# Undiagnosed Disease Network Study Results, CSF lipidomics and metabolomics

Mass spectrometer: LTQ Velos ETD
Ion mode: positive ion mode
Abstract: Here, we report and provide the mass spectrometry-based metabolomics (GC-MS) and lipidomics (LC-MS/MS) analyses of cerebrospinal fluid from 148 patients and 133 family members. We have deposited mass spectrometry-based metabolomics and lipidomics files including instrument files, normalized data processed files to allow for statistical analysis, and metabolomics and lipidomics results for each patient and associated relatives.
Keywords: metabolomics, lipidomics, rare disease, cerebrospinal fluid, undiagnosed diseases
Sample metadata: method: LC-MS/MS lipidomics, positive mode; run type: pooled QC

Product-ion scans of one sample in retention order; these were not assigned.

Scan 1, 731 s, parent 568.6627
strong (>30%): 510.554
medium (5-30%): 511.182 512.171 550.603 551.357
weak (<5%): 215.108 310.240 336.182 337.244 338.397 456.398 483.071 487.225 494.296 505.014 508.364 527.561 552.538

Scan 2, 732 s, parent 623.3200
strong (>30%): 623.318
medium (5-30%): 434.159 435.161
weak (<5%): 147.117 148.121 223.051 271.207 272.208 280.120 377.093 378.098 379.099 433.154 454.124 455.127 510.192 511.193 567.257

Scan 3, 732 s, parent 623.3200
strong (>30%): 567.252
medium (5-30%): 272.209 273.183 335.138 336.157 337.206 434.116 510.181 511.158 566.405
weak (<5%): 216.100 241.175 242.217 243.201 271.209 280.122 435.158 565.692

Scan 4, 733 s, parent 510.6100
strong (>30%): 402.755 454.126 478.556
medium (5-30%): 108.029 404.257 453.158 455.167
weak (<5%): 210.046 223.052 224.021 279.119 280.100 397.135 398.186 461.110 492.671

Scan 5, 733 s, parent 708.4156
strong (>30%): 621.398 622.470 629.599 647.526 648.960 650.694 670.178 671.939 678.355 690.485 691.380
medium (5-30%): 235.942 309.116 437.430 578.155 619.580 637.406 673.298

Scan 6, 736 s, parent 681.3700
strong (>30%): 621.310 622.254 623.140 663.232 673.023
medium (5-30%): 501.458 507.429 551.347 560.740 582.918 593.396 596.181 605.408 619.156 645.312 651.044 663.852 664.559

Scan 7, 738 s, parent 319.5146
strong (>30%): 301.297
medium (5-30%): 123.131 135.142 137.108 149.102 165.144 205.202 207.247 219.266 221.240 235.195 249.285 302.286
weak (<5%): 161.037 175.184 177.177 189.164 203.227

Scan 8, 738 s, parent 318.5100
strong (>30%): 93.019 95.119 111.147 172.809 203.938 233.207 295.833 316.055

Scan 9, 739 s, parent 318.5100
strong (>30%): 98.989 123.119 133.140 135.122 151.134 155.180 157.162 193.232 247.237 249.172 259.240 263.232 277.304 283.278
medium (5-30%): 101.131 108.142 189.152 205.244

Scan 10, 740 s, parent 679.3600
strong (>30%): 619.254 661.452 662.456
medium (5-30%): 519.419 549.100 589.704 594.083 618.256 620.439 621.429 634.997 641.296 660.208
weak (<5%): 299.092 489.247 631.585 633.562 643.313

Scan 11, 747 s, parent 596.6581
strong (>30%): 579.443
medium (5-30%): 536.278 537.245 538.285 539.189 578.467
weak (<5%): 423.290 509.110 510.844 511.812 535.536 551.580 553.138 560.423 561.346 577.468 580.575 587.823

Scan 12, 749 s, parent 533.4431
strong (>30%): 475.328
medium (5-30%): 449.102 473.238 474.434 515.371 516.347 521.839
weak (<5%): 343.228 403.302 413.315 448.226 451.341 459.250 469.970 476.056 487.493 490.364 514.721

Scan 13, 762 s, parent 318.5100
strong (>30%): 95.115 111.102 301.100
medium (5-30%): 96.112 97.047 108.147 126.074 141.178 169.095 187.223 241.897 242.988 258.964 260.161 297.927 300.331
weak (<5%): 213.225 222.769

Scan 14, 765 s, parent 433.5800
strong (>30%): 133.116
medium (5-30%): 359.345 372.766 377.298 402.157
weak (<5%): 134.024 141.139 275.135 289.185 293.237 302.905 320.995 323.037 345.140 375.131 416.404

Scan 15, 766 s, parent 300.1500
strong (>30%): 282.225 283.240
medium (5-30%): 215.013 226.219 239.214 240.151 241.104 242.033 258.180 259.102 264.245 281.085
weak (<5%): 170.199 177.181 254.288 256.273 267.101 269.201

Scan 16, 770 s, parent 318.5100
strong (>30%): 111.148 143.176 157.066 301.277
medium (5-30%): 94.005 109.114 115.101 123.158 166.107 187.139 203.136 243.254 258.295 259.117 260.309 264.317 279.060 283.257

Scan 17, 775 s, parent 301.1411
strong (>30%): 301.143
weak (<5%): 106.065 121.101 133.101 135.117 147.117 161.133 175.148 240.233

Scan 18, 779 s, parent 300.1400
strong (>30%): 283.178
medium (5-30%): 212.068 240.026 241.030 255.064 264.182 265.233 282.154
weak (<5%): 139.017 170.112 214.909 223.107 225.242 241.962 255.916 258.043 272.101 273.282

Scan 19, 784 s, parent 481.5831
strong (>30%): 181.112 449.536
medium (5-30%): 121.061
weak (<5%): 120.077 163.129 182.101 463.550

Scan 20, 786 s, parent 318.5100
strong (>30%): 95.088 111.152 127.163 157.150 300.257 301.220
medium (5-30%): 82.083 97.103 143.112 169.172 175.226 189.160 190.179 191.240 233.057 255.189 256.076 261.096

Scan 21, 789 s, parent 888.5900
strong (>30%): 800.607 857.557
medium (5-30%): 524.377 782.344 799.919 801.569 803.101 804.221 828.507 838.936 855.647 856.555 862.773 870.114
weak (<5%): 784.204 842.685 849.648 871.456

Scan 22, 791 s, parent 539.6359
strong (>30%): 220.058 239.075
weak (<5%): 240.079

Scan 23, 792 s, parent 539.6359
strong (>30%): 238.998
medium (5-30%): 220.086 240.111 455.122 479.172 480.103 481.173 521.379 522.299
weak (<5%): 409.288 423.208 425.329 451.264 453.824 465.105 482.246 507.677 523.332

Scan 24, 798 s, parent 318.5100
strong (>30%): 111.139 127.135 157.113 301.250
medium (5-30%): 94.120 109.116 159.147 175.159 191.178 207.232 233.269 236.300 243.125 246.771 255.316 267.190 271.990 286.024

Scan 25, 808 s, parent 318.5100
strong (>30%): 99.135 157.052 263.000 301.195
medium (5-30%): 101.080 123.098 153.113 165.085 168.997 213.103 232.888 242.973 258.086 259.215 259.948 260.864 283.139 300.268

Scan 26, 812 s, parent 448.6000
strong (>30%): 147.124 148.128
weak (<5%): 369.253

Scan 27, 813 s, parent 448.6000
strong (>30%): 147.096 148.091
medium (5-30%): 85.120 141.138 142.169 289.128 290.154 308.261 389.251 417.449 430.498 431.183
weak (<5%): 99.040 100.097 149.141 386.753 390.985 413.136

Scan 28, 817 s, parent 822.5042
strong (>30%): 586.279 604.316 766.442 822.498
medium (5-30%): 325.109 368.106 382.124 386.077
weak (<5%): 241.089 257.201 270.123 282.087 370.119 548.207 587.219 588.298 601.272 765.433

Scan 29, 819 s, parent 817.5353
strong (>30%): 282.955 535.488
medium (5-30%): 557.471
weak (<5%): 202.995 264.983 547.236 575.499 609.383 799.545

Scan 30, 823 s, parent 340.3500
strong (>30%): 304.319 322.341 323.330
medium (5-30%): 305.309 340.355
weak (<5%): 95.130 97.123 111.118 125.149 150.161 212.203 213.208 227.232 241.273 255.277 269.320 283.274 303.349

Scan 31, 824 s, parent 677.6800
strong (>30%): 338.366 339.365 340.355
weak (<5%): 322.329

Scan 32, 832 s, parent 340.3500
strong (>30%): 305.287 323.336
medium (5-30%): 304.357 322.307 340.345
weak (<5%): 109.098 123.112 150.166 199.199 200.238 213.215 227.226 228.248 241.223 242.242 255.262 284.278 303.319

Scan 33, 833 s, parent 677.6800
strong (>30%): 338.380 339.364 340.380
weak (<5%): 303.374 321.330 323.318

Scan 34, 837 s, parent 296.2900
strong (>30%): 261.275 279.291
medium (5-30%): 278.229
weak (<5%): 114.131 123.140 128.081 135.144 139.142 142.168 149.158 163.153 165.088 170.192 184.134 198.112 212.257 226.240 254.238

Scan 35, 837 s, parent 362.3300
strong (>30%): 362.332
weak (<5%): 117.004 179.912 182.173 322.222 339.972

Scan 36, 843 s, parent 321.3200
strong (>30%): 303.304
medium (5-30%): 81.101 95.102 97.104 109.129 111.105 135.120 149.145
weak (<5%): 83.107 121.080 125.098 137.142 163.197 177.215 193.201 207.213 219.189 233.230

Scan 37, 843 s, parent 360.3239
strong (>30%): 360.324
weak (<5%): 311.212

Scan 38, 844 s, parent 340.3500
strong (>30%): 340.349
medium (5-30%): 305.312 323.322
weak (<5%): 96.071 98.104 110.105 115.094 145.819 170.103 222.205 320.268 331.787

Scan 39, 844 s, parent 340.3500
strong (>30%): 305.325 322.352 323.359
medium (5-30%): 304.351
weak (<5%): 143.128 157.175 164.203 171.133 199.226 206.245 213.216 228.215 241.302 256.272 269.301 283.338 284.356 303.330

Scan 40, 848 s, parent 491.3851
strong (>30%): 164.920 174.149 357.147 371.164 379.123 435.124
medium (5-30%): 140.864 152.080 175.109 331.029 435.185 446.901 473.182

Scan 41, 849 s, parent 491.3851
strong (>30%): 270.270 431.168 432.177 433.141 435.277 455.297 473.423 474.320 482.918
medium (5-30%): 361.170 371.286 403.163 407.083 417.243 434.208 447.157 471.786 472.770

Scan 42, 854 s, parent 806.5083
strong (>30%): 588.321 806.502
medium (5-30%): 370.152
weak (<5%): 241.135

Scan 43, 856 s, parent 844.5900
strong (>30%): 582.285 625.718 626.427 723.631 775.970 782.155 785.977 788.591 801.003 808.495 826.685
medium (5-30%): 386.318 425.417 567.941 726.340 760.210 763.247 771.294

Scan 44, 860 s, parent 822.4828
strong (>30%): 604.344 822.490
medium (5-30%): 766.467
weak (<5%): 300.154 386.227 518.340 548.393 586.471 603.731 605.029 677.303 737.218 762.928 763.745 765.392 778.799 804.669 805.729

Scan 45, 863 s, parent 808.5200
strong (>30%): 808.516
medium (5-30%): 152.007 370.175 371.178 372.180 589.345 590.348
weak (<5%): 153.011 219.175 220.178 241.157 242.160 243.165 588.343

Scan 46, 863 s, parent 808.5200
strong (>30%): 370.156 371.149 588.355 589.338 590.325
medium (5-30%): 241.140 242.141 372.128

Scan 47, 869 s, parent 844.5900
strong (>30%): 408.410 507.102 759.332 760.051 764.740 767.602 781.659 784.196 784.796 786.066 801.240 808.467 826.303 827.567
medium (5-30%): 644.359 701.163 770.667 805.815

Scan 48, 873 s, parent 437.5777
strong (>30%): 101.045 377.174 379.163 419.246
medium (5-30%): 106.117 138.162 186.209 191.128 301.202 323.215 348.345 349.222 375.228 378.201 381.288 391.298 392.315 401.221

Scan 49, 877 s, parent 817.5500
strong (>30%): 219.132 744.463
medium (5-30%): 632.458 687.531 688.436 743.296 757.372 800.590
weak (<5%): 179.152 203.139 235.137 463.336 520.251 576.172 732.190 733.104 759.450 799.630

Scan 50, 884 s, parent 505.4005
strong (>30%): 445.097 487.358 488.340 505.404
medium (5-30%): 329.153 384.899 393.194 407.373 417.281 420.114 420.936 423.052 447.262 448.067 469.420 493.687 496.805 497.470

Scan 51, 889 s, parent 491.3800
strong (>30%): 164.920 357.147 371.166
medium (5-30%): 96.076 173.034 173.044 194.797 211.097 317.325 322.654 454.071

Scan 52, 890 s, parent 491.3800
strong (>30%): 431.101 433.247 435.275 455.238 456.168 473.315 474.147 482.866
medium (5-30%): 270.283 330.101 377.264 407.093 417.320 432.299 434.115 445.277 461.084 472.654

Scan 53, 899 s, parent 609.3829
strong (>30%): 363.173
medium (5-30%): 135.081 307.110 419.236
weak (<5%): 114.011 144.034 150.048 182.184 194.771 398.372 477.361

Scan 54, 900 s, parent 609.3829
strong (>30%): 419.213 475.228 549.347 551.287 553.380 590.879 591.532 592.561
medium (5-30%): 363.134 471.488 521.384 524.238 533.457 545.828 565.115 571.057 573.169 578.980

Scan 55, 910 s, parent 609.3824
strong (>30%): 549.173 551.141 591.310 592.401
medium (5-30%): 355.059 365.171 475.265 479.270 509.223 515.182 516.355 521.345 525.021 550.274 553.370 573.253 579.596 590.529

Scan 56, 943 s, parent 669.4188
strong (>30%): 606.221 609.289 611.457 633.703 651.224
medium (5-30%): 332.967 425.341 483.181 499.242 539.306 559.616 581.339 583.754 584.774 603.387 613.336 632.581 652.274

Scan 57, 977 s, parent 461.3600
strong (>30%): 85.084 99.086 141.083 155.122 289.089 303.078 307.215
medium (5-30%): 83.037 113.061 149.073 287.933 321.166
weak (<5%): 167.041 221.275 301.693 401.218 443.394

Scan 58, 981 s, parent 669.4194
strong (>30%): 611.435
medium (5-30%): 237.190 475.362 581.380 584.117 609.379 633.379 651.556
weak (<5%): 303.865 371.266 419.356 484.395 497.511 553.320 571.610 577.074 613.193 652.449

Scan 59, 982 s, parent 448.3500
strong (>30%): 141.137 289.145 290.159 432.121
medium (5-30%): 85.108 99.126 142.156 307.173 308.171 431.233
weak (<5%): 86.112 149.048 150.030 344.133 388.356 430.509

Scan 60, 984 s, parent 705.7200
strong (>30%): 184.074 340.358
medium (5-30%): 185.077 331.338 349.347 366.374
weak (<5%): 95.085 97.101 109.101 145.085 149.131 171.191 179.036 198.178 536.341 543.602 543.987 595.385

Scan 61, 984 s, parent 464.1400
strong (>30%): 404.321
medium (5-30%): 343.016 361.028 422.331 431.087
weak (<5%): 99.928 123.925 125.165 149.045 184.043 214.005 273.805 326.880 341.014 342.018 349.791 359.032 450.210

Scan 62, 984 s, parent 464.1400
strong (>30%): 447.091
medium (5-30%): 404.375
weak (<5%): 445.444

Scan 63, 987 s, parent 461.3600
strong (>30%): 85.096 99.087 141.105 155.107 289.094 303.133
medium (5-30%): 83.091 149.105 302.261 307.198 321.210
weak (<5%): 167.031 287.321 303.776 402.737 443.463 452.934

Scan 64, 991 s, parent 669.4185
strong (>30%): 549.626 609.429 611.286 632.660 651.332
medium (5-30%): 295.127 386.235 397.180 523.518 539.497 551.192 569.551 613.257 622.044 622.967 625.543 633.470 652.542

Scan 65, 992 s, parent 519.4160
strong (>30%): 459.153 461.101 501.298 502.320
medium (5-30%): 181.189 270.994 343.160 387.094 434.939 437.082 445.331 457.400 460.159 471.238 475.118 476.203 477.133 483.403

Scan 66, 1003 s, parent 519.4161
strong (>30%): 459.215 461.264 501.370 502.278
medium (5-30%): 387.391 401.220 429.922 431.256 433.849 435.023 443.352 445.330 460.007 475.128 476.022 483.284 484.265 500.736

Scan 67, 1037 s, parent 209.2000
strong (>30%): 149.028 167.041 191.029
medium (5-30%): 100.129 139.095 153.139 181.230
weak (<5%): 111.120 113.149 123.081 125.167 137.158 150.143 151.155 152.197 163.183 168.136 177.177

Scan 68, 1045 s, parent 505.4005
strong (>30%): 445.349 449.232 487.469 488.395 497.036
medium (5-30%): 333.101 364.701 367.214 375.208 385.161 387.312 403.293 417.307 421.019 446.290 447.188 469.651 476.207

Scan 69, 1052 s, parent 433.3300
strong (>30%): 127.108 141.094 275.085 289.064
medium (5-30%): 99.115 149.000 293.166 307.282 320.924 323.084 375.182 415.274 416.293
weak (<5%): 275.753 303.225 345.109 373.224 389.373

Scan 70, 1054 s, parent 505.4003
strong (>30%): 403.664 447.303 487.287 488.286 496.872
medium (5-30%): 347.754 357.223 364.674 375.299 388.203 417.171 420.173 421.060 443.823 445.110 449.039 469.355 497.478

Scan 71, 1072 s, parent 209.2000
strong (>30%): 139.127 149.022 167.028 182.146 191.070
medium (5-30%): 121.108 135.087 151.191 153.181 163.086 166.098
weak (<5%): 113.128 123.093 126.102 152.196

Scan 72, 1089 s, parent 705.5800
strong (>30%): 184.074
medium (5-30%): 185.077 186.078
weak (<5%): 125.000

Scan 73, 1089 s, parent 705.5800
strong (>30%): 184.079
medium (5-30%): 185.061 186.076 687.655
weak (<5%): 686.694

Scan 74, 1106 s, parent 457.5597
strong (>30%): 121.048
weak (<5%): 122.070 154.176 303.234 397.374 399.093 439.255
